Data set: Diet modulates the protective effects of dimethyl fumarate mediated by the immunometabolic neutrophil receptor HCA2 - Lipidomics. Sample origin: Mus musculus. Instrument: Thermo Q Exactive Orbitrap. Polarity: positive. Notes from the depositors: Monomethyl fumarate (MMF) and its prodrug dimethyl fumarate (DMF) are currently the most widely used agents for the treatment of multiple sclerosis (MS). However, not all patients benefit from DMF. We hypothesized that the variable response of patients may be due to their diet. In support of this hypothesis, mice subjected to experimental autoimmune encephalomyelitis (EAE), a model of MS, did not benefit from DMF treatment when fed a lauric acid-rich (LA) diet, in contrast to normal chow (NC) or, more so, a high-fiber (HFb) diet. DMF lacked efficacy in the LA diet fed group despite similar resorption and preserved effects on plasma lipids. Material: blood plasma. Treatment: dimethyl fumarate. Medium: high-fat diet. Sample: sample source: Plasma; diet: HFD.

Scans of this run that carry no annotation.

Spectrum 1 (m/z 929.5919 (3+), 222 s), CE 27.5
strong (>30%): 309.281 311.295 325.498 377.498 447.851 519.691 583.657 673.448 757.864 815.507 1306.244 1596.534
medium (5-30%): 203.335

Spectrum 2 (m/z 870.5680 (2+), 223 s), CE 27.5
strong (>30%): 309.279
medium (5-30%): 133.086 177.113 310.283
weak (<5%): 131.071 137.059 221.140 239.149 283.176 311.296

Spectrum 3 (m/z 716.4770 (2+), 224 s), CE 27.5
strong (>30%): 133.086 309.279
medium (5-30%): 155.071 177.113
weak (<5%): 99.044 111.045 113.061 121.101 131.071 157.086 175.097 184.075 195.124 199.097 243.124 310.282 327.200 419.229 519.960 770.765 1062.484 1092.498

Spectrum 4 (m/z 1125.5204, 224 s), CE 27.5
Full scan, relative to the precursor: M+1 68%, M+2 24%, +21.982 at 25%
strong (>30%): 616.179
medium (5-30%): 91.948 91.953 104.107 265.936 617.180 945.299
weak (<5%): 80.900 86.097 94.044 142.824 152.959 272.961 277.198 513.113 564.482

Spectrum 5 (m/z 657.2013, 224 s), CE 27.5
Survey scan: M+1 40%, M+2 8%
strong (>30%): 616.179
medium (5-30%): 557.166
weak (<5%): 91.953 657.203

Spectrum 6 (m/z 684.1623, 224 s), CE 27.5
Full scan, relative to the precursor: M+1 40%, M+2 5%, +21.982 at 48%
strong (>30%): 89.060 91.951 133.086 193.244 211.170 521.140 528.905 594.166 656.169
medium (5-30%): 67.088 222.077

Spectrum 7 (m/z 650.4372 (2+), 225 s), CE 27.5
strong (>30%): 184.074
weak (<5%): 199.916 207.259 225.379 236.232 285.756 309.280 532.569 585.911 633.274 650.444

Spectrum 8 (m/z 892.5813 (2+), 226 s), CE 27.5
strong (>30%): 309.280
medium (5-30%): 133.086 177.112 379.747 773.977 926.445 1343.201
weak (<5%): 151.203 186.624 188.195 213.240 242.209 258.169

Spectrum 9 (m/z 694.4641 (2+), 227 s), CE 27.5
strong (>30%): 133.086 309.279
medium (5-30%): 111.984 125.809 133.413 177.113 184.074 213.078 331.178 361.161 367.022 624.808 747.230

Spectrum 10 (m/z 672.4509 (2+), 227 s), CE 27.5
strong (>30%): 184.074 309.280 489.356 613.349
medium (5-30%): 101.895 113.053 133.086 146.981 177.112 208.734 266.904 277.549 467.381 887.889

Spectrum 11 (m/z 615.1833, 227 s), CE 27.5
strong (>30%): 91.954 615.186
medium (5-30%): 67.967 73.925 84.991 91.948 146.982 147.000 181.195 201.015 394.894 402.831 488.282 554.842 556.175

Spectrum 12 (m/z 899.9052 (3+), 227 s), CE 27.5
strong (>30%): 311.295
medium (5-30%): 284.030 417.487 449.684 483.664 487.283 546.358 589.504 892.760 977.540 1361.655

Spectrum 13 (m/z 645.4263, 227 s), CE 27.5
strong (>30%): 286.991 465.237
medium (5-30%): 89.060 91.949 91.955 465.173
weak (<5%): 63.024 161.193 309.279 326.727 384.453

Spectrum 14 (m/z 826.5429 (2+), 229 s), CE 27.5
strong (>30%): 133.086 309.279
medium (5-30%): 177.112 283.175 310.284 311.295 1386.725
weak (<5%): 131.070 137.060 155.071 175.097 221.138 267.632 287.154 375.200 585.567 705.140 941.397 989.553 1068.345 1477.458

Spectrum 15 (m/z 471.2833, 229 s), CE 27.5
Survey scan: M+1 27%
strong (>30%): 91.951 357.320 451.273 471.287
medium (5-30%): 79.923 102.140 135.060

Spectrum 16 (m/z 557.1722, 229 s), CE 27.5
strong (>30%): 91.953 104.108
medium (5-30%): 57.987 91.948 105.111 105.962 184.074 243.016 296.063 414.897

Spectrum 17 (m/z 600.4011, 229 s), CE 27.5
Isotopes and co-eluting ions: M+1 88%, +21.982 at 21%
strong (>30%): 184.074
medium (5-30%): 104.108
weak (<5%): 86.097 91.953 201.767 205.036 310.155 417.260 479.883 536.019

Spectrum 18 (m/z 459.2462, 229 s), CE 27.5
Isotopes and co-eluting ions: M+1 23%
strong (>30%): 91.952 96.993 146.982 313.273 386.996 459.251
medium (5-30%): 54.084 78.924

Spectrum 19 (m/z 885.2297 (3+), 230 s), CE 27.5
strong (>30%): 309.279 311.296
medium (5-30%): 184.073 190.288 283.177 342.465 360.869 416.033 639.277

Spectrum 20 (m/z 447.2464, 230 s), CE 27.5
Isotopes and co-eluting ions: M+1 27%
strong (>30%): 148.998 447.250
medium (5-30%): 57.071 67.034 83.879 91.058 91.950 91.954 97.889 115.025 122.068 165.167 296.105 299.260 356.094 361.026 432.494

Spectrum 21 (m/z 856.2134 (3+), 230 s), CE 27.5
strong (>30%): 311.295
medium (5-30%): 177.112 249.091 309.281 312.298 422.541 543.003 653.927 911.912 1545.776 1629.079

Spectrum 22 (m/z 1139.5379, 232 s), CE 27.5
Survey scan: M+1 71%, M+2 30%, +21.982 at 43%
strong (>30%): 616.179
medium (5-30%): 86.097
weak (<5%): 104.107 146.982 487.281 488.284 546.355 547.360 548.362 557.163 657.205

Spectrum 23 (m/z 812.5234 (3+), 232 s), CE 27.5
strong (>30%): 184.074 311.297 368.775 413.663 461.747 537.310 736.464 1027.650 1363.331 1837.716
medium (5-30%): 277.953

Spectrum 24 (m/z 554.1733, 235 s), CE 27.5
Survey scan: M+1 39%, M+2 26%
strong (>30%): 85.029 91.952 104.108 176.187 184.074 317.699 491.330

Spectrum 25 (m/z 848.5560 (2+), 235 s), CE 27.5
strong (>30%): 133.086 309.280 858.846 934.476
medium (5-30%): 175.020 177.112 344.568

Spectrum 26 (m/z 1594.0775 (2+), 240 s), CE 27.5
strong (>30%): 487.281 546.355 547.358
medium (5-30%): 488.284 1069.722 1070.724
weak (<5%): 538.389

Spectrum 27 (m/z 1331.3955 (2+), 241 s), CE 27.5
strong (>30%): 487.281 546.355
medium (5-30%): 488.284 547.358 1069.721
weak (<5%): 341.305 538.389 1070.723

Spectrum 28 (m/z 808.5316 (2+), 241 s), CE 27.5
strong (>30%): 128.865 133.086 133.195 173.349 184.073 213.065 216.068 434.313

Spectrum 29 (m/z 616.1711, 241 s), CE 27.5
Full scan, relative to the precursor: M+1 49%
strong (>30%): 557.165 616.179
medium (5-30%): 91.953
weak (<5%): 53.034 62.923 107.862 224.835 456.002 599.420

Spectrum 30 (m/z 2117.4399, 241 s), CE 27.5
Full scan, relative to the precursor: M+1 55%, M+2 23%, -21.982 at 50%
strong (>30%): 487.281 546.355
medium (5-30%): 488.284 538.385 547.358 1069.722
weak (<5%): 146.982 341.306 1070.730

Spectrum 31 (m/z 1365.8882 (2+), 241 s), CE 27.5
strong (>30%): 487.281 546.355
medium (5-30%): 488.286 547.357 1069.720 1070.724
weak (<5%): 538.392

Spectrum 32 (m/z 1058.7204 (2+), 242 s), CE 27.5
strong (>30%): 184.074 506.365 524.374 2083.978
medium (5-30%): 146.799 147.283 165.906 197.762 215.526 251.495 313.998 455.991 545.792

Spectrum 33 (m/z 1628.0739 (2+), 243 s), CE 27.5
strong (>30%): 487.281 546.355
medium (5-30%): 488.285 547.357 1069.726 1070.713
weak (<5%): 323.013 359.074 431.970 538.388 567.367 1109.383 1496.552 1987.750 2171.865

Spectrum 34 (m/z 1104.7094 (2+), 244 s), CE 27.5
strong (>30%): 487.281 488.283 546.355 547.359
medium (5-30%): 548.364 1120.679 2095.969
weak (<5%): 246.977 372.094 379.696 553.980 874.404

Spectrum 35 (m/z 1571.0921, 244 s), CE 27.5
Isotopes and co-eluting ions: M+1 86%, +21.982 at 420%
strong (>30%): 184.074 524.373
medium (5-30%): 506.361
weak (<5%): 487.279 538.388 682.557 853.875

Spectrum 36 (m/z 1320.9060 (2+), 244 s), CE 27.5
strong (>30%): 487.283 524.374 546.359
medium (5-30%): 184.074 230.659 254.988 261.443 298.273 488.288 724.894 1852.337 2478.860

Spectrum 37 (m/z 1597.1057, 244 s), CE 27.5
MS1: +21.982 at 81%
strong (>30%): 487.281 488.286 489.288 524.375 546.354 547.358 548.362
medium (5-30%): 120.275 151.564 184.074 309.084 375.858 549.364 1251.231 1491.831

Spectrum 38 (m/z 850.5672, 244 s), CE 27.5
strong (>30%): 89.060 91.951 133.087 311.294
medium (5-30%): 69.102 246.831 309.864 312.301 393.719 487.520 728.025 785.727

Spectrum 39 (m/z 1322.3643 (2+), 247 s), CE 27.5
strong (>30%): 487.281 546.355 547.358
medium (5-30%): 254.863 316.535 488.286 495.584 524.374 548.365 602.911 631.812 689.387 841.498 1294.446
weak (<5%): 241.765 266.329 451.063

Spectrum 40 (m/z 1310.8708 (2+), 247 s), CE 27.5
strong (>30%): 487.280 524.372 546.354
medium (5-30%): 184.073 242.147 248.399 277.687 405.701 487.167 488.285 506.370 525.378 547.358 1403.729

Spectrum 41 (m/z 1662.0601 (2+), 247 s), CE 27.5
strong (>30%): 487.280 546.356 547.357
medium (5-30%): 255.422 270.517 298.759 1069.738 1070.744 1758.825 2585.982 2712.927 2994.908

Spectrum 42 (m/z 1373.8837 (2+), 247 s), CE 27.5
strong (>30%): 487.281 546.355
medium (5-30%): 191.121 349.252 378.167 435.325 488.287 547.358 597.915 954.853 1210.078 2501.020

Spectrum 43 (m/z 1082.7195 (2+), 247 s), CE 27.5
strong (>30%): 487.280 546.357
medium (5-30%): 299.633 341.307 513.298 514.715 572.370 668.893 928.112 958.329

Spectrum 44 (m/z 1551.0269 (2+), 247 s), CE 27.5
strong (>30%): 487.283 546.355
medium (5-30%): 253.202 358.416 488.283 492.426 805.524 814.404 1258.726 1785.371

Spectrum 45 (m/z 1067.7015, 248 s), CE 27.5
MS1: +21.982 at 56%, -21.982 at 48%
strong (>30%): 91.954 104.107
medium (5-30%): 97.043 184.074 277.996 487.281 546.351

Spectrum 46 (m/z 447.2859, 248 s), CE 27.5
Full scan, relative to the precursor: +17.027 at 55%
strong (>30%): 91.948 91.954 116.976 147.862 163.016 368.297

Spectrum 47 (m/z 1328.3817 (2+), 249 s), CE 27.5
strong (>30%): 188.497 216.996 353.431 413.102 437.553 458.896 461.276 546.486 752.265 2624.998

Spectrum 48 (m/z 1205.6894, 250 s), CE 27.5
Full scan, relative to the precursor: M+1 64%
strong (>30%): 104.107 487.282 546.353
medium (5-30%): 91.952 276.003 339.273 404.776 588.368

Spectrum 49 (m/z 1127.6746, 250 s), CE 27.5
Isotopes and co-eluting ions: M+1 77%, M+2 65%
strong (>30%): 91.954 104.108 487.278 546.353
medium (5-30%): 91.947 145.865

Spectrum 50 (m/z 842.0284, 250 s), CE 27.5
strong (>30%): 89.060 91.952 133.086
medium (5-30%): 184.942 309.278 526.572 702.423

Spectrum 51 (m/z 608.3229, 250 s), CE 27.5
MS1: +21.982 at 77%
strong (>30%): 91.952 104.107 184.074
medium (5-30%): 120.028 465.240

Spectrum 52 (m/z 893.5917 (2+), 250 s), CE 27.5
strong (>30%): 126.444 133.086 141.328 146.666 177.112 178.133 184.074 186.435 217.285 218.320 218.584 219.609 223.151 230.609 309.280 311.295 331.265 377.322 422.795

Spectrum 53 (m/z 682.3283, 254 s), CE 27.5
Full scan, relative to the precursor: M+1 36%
strong (>30%): 91.951 104.107 203.974
medium (5-30%): 78.020 300.994

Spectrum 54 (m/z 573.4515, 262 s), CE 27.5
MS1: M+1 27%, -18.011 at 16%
strong (>30%): 69.070 77.104 91.947 91.952 139.112 246.262 281.708

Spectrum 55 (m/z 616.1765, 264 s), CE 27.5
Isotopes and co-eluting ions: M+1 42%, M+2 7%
strong (>30%): 91.952 557.161 616.178
medium (5-30%): 212.024 404.248 431.121 541.240 584.767

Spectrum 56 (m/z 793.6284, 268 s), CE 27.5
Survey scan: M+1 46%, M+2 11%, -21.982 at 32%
strong (>30%): 81.019 87.044 89.060 91.951 133.086 221.177 250.178 309.280 346.042 388.837 566.814 630.247
medium (5-30%): 183.932 276.809

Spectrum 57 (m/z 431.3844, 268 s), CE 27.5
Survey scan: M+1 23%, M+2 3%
strong (>30%): 91.952 315.209 396.335
medium (5-30%): 51.039 88.957 314.209 362.022

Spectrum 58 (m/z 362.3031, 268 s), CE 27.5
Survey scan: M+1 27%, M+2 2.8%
strong (>30%): 362.304
weak (<5%): 64.898 72.956 75.027 91.949 91.954 264.270

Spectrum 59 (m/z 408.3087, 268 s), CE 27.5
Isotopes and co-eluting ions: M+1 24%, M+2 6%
strong (>30%): 81.019 91.951 250.179 369.650
medium (5-30%): 198.867 356.807

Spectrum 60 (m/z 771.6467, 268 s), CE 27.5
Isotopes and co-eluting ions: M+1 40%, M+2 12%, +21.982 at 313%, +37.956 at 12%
strong (>30%): 89.060 91.952 133.087 330.729 415.335
medium (5-30%): 66.941

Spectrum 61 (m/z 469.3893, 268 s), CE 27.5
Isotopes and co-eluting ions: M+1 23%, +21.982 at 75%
strong (>30%): 437.272
medium (5-30%): 91.953 168.802 176.012 314.673 332.886 433.007

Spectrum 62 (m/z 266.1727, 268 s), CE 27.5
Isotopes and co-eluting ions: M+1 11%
strong (>30%): 266.174
medium (5-30%): 91.951 220.167
weak (<5%): 53.082 70.948 249.954

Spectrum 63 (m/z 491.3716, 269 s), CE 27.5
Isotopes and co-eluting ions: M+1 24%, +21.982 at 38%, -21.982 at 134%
strong (>30%): 491.374
medium (5-30%): 91.949 91.954 144.926 153.962 223.004 378.191 379.196
